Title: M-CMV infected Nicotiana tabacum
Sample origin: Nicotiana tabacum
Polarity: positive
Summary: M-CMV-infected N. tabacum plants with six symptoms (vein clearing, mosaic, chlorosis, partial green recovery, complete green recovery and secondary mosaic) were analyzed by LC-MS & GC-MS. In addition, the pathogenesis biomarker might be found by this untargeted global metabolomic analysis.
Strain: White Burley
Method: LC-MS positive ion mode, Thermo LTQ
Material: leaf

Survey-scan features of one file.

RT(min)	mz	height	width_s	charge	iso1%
5.45	925.8	2.9e4	7	-	-
5.45	675.6	2.7e4	3	-	-
5.45	750.8	2.6e4	3	-	-
5.45	894.8	2.6e4	3	-	-
5.45	871.6	2.4e4	3	-	-
5.45	839.6	2.4e4	6	-	-
5.45	869.8	2.3e4	3	-	-
5.45	946.0	2.2e4	6	-	-
5.45	348.4	1.3e4	5	-	-
5.46	890.6	4.6e4	7	-	-
5.46	841.8	3.4e4	3	-	-
5.46	840.7	2.7e4	3	-	-
5.46	733.6	2.5e4	11	-	-
5.46	921.0	2.0e4	4	-	-
5.46	934.7	2.0e4	2	-	-
5.46	807.8	2.0e4	5	-	-
5.46	897.8	1.6e4	7	-	-
5.47	880.6	6.6e4	4	-	-
5.47	863.8	5.2e4	7	-	-
5.47	853.7	3.7e4	4	-	-
5.47	812.6	2.4e4	4	-	-
5.47	938.5	2.3e4	3	-	-
5.47	831.6	2.0e4	4	-	-
5.47	270.4	1.5e4	2	-	-
5.47	804.8	5.6e4	2	1	52
5.47	332.3	2.2e4	2	-	-
5.47	729.5	1.7e4	2	-	-
5.47	956.8	1.7e4	6	-	-
5.48	577.6	7.3e4	3	-	-
5.48	299.1	5.8e4	2	-	-
5.48	321.4	4.6e4	5	-	-
5.48	836.8	2.4e4	5	-	-
5.48	713.9	2.3e4	4	-	-
5.48	809.8	2.2e4	9	-	-
5.48	201.1	2.1e4	3	-	-
5.48	317.4	2.0e4	5	-	-
5.48	950.6	1.6e4	5	1	66
5.48	991.2	1.4e4	4	-	-
5.49	817.7	6.0e4	4	-	-
5.49	397.3	5.2e4	1	-	-
5.49	689.6	5.0e4	3	-	-
5.49	231.3	4.5e4	2	1	20
5.49	233.3	4.2e4	2	-	-
5.49	815.7	4.2e4	8	-	-
5.49	757.8	3.3e4	2	-	-
5.49	165.1	2.6e4	2	-	-
5.49	615.7	2.0e4	15	-	-
5.49	736.8	1.7e4	10	-	-
5.49	179.3	1.6e4	4	-	-
5.49	513.6	6.9e4	2	1	28
5.49	697.6	5.3e4	2	-	-
5.49	830.8	4.2e4	2	-	-
5.49	690.7	3.9e4	2	-	-
5.49	302.3	3.1e4	5	-	-
5.49	215.3	3.1e4	2	-	-
5.49	788.5	2.6e4	3	1	48
5.49	665.7	2.6e4	2	-	-
5.49	651.7	2.4e4	3	-	-
5.49	803.9	2.1e4	4	-	-
5.49	314.3	1.9e4	6	-	-
5.49	688.7	1.8e4	5	-	-
5.49	640.6	1.5e4	9	-	-
5.49	541.7	1.4e4	2	-	-
5.50	793.7	6.4e4	3	-	-
5.50	696.6	6.3e4	2	-	-
5.50	862.7	5.7e4	4	-	-
5.50	916.4	4.8e4	9	-	-
5.50	829.7	4.6e4	2	-	-
5.50	618.6	3.8e4	3	-	-
5.50	663.6	3.5e4	4	-	-
5.50	921.8	3.2e4	4	-	-
5.50	632.7	2.6e4	2	-	-
5.50	710.7	2.5e4	3	-	-
5.50	683.7	2.3e4	6	-	-
5.50	792.2	2.1e4	4	-	-
5.50	918.5	2.0e4	3	-	-
5.50	823.9	1.9e4	5	-	-
5.50	658.4	1.4e4	4	-	-
5.50	999.6	1.4e4	4	-	-
5.50	680.7	1.4e4	3	-	-
5.51	318.3	5.4e4	4	-	-
5.51	739.8	4.2e4	2	-	-
5.51	709.7	3.4e4	2	-	-
5.51	610.4	2.4e4	2	-	-
5.51	874.0	2.2e4	3	-	-
5.51	425.6	1.7e4	4	-	-
5.51	979.8	1.6e4	4	-	-
5.51	617.2	1.5e4	5	-	-
5.51	674.5	1.5e4	4	-	-
5.51	827.8	4.6e4	2	-	-
5.51	426.3	4.4e4	2	-	-
5.51	86.4	3.2e4	4	-	-
5.51	707.7	2.5e4	2	-	-
5.51	964.3	2.1e4	4	-	-
5.51	917.8	2.0e4	7	-	-
5.51	776.5	2.0e4	5	-	-
5.51	431.5	2.0e4	7	-	-
5.51	808.9	1.9e4	6	-	-
5.51	815.1	1.9e4	4	-	-
5.51	937.0	1.8e4	5	-	-
5.51	415.5	1.7e4	3	-	-
5.51	962.9	1.3e4	3	-	-
5.52	659.6	7.3e4	2	1	49
5.52	933.8	4.9e4	4	1	64
5.52	181.1	4.8e4	5	-	-
5.52	840.6	4.6e4	5	-	-
5.52	828.8	4.4e4	2	-	-
5.52	384.4	3.7e4	1	-	-
5.52	553.9	3.7e4	2	-	-
5.52	623.7	3.2e4	2	-	-
5.52	977.8	2.9e4	2	-	-
5.52	814.5	2.9e4	4	-	-
5.52	762.6	2.9e4	3	-	-
5.52	478.4	2.7e4	2	1	37
5.52	972.5	2.5e4	2	1	58
5.52	930.7	2.4e4	7	-	-
5.52	671.6	2.1e4	8	-	-
5.52	672.5	2.0e4	8	-	-
5.52	813.3	2.0e4	4	-	-
5.52	957.5	2.0e4	2	-	-
5.52	894.1	1.8e4	4	-	-
5.52	994.9	1.8e4	4	1	93
5.53	534.2	5.0e4	2	-	-
5.53	879.8	4.5e4	2	-	-
5.53	685.7	3.6e4	3	-	-
5.53	704.6	3.4e4	3	-	-
5.53	892.4	3.4e4	4	-	-
5.53	904.1	3.2e4	5	-	-
5.53	842.6	3.1e4	4	-	-
5.53	876.6	2.8e4	4	-	-
5.53	423.4	2.7e4	3	-	-
5.53	590.6	2.6e4	2	1	57
5.53	445.5	2.5e4	3	-	-
5.53	428.3	2.4e4	3	-	-
5.53	987.8	2.3e4	4	-	-
5.53	673.4	2.2e4	2	-	-
5.53	546.6	2.2e4	2	-	-
5.53	875.4	1.9e4	2	-	-
5.53	937.8	1.9e4	3	-	-
5.53	946.6	1.5e4	4	-	-
5.53	407.3	1.3e4	5	-	-
5.53	838.6	5.5e4	6	1	76
5.53	931.7	3.7e4	3	-	-
5.53	806.7	3.2e4	2	-	-
5.53	877.7	3.2e4	3	-	-
5.53	807.8	3.1e4	2	-	-
5.53	791.6	2.9e4	4	1	54
5.53	315.6	2.7e4	6	-	-
5.53	822.9	2.4e4	6	-	-
5.53	371.3	2.4e4	2	-	-
5.53	895.3	2.2e4	3	-	-
5.53	458.4	2.1e4	4	-	-
5.53	954.8	2.0e4	4	-	-
5.53	551.5	1.9e4	4	-	-
5.53	463.5	1.9e4	9	-	-
5.53	326.4	1.7e4	3	-	-
5.53	502.6	1.7e4	4	-	-
5.53	694.7	1.4e4	11	-	-
5.53	730.6	1.4e4	5	-	-
5.53	948.7	1.3e4	3	-	-
5.54	755.8	4.3e4	2	1	53
5.54	790.5	2.3e4	4	-	-
5.54	831.8	2.3e4	3	-	-
5.54	929.8	1.9e4	17	-	-
5.54	874.7	1.6e4	6	-	-
5.54	376.5	1.4e4	5	-	-
5.54	160.4	1.4e4	4	-	-
5.55	719.5	6.1e4	2	-	-
5.55	837.4	6.0e4	4	-	-
5.55	686.5	4.7e4	2	1	66
5.55	804.8	4.4e4	2	-	-
5.55	631.7	3.2e4	4	-	-
5.55	816.7	3.1e4	4	-	-
5.55	564.9	2.8e4	2	-	-
5.55	714.7	2.4e4	7	-	-
5.55	336.5	2.1e4	4	-	-
5.55	507.6	1.5e4	4	-	-
5.55	974.8	1.3e4	3	-	-
5.55	599.6	7.5e4	3	-	-
5.55	584.6	6.9e4	3	-	-
5.55	836.8	3.3e4	5	-	-
5.55	288.4	1.6e4	5	-	-
5.56	419.4	2.6e4	3	1	37
5.56	401.3	2.3e4	2	-	-
5.56	352.5	1.9e4	4	-	-
5.56	343.4	1.6e4	3	-	-
5.56	940.3	1.4e4	3	-	-
5.57	703.7	7.5e4	3	-	-
5.57	913.8	3.9e4	5	-	-
5.57	698.3	2.8e4	3	-	-
5.57	285.3	1.5e4	2	-	-
5.57	781.8	7.3e4	2	1	55
5.57	810.5	6.3e4	2	1	53
5.57	567.5	6.3e4	3	1	54
5.57	904.2	3.5e4	7	-	-
5.57	435.6	2.0e4	3	-	-
5.57	684.8	1.8e4	9	-	-
5.57	899.9	1.7e4	7	-	-
5.58	719.8	7.0e4	3	1	53
5.58	905.8	3.7e4	5	-	-
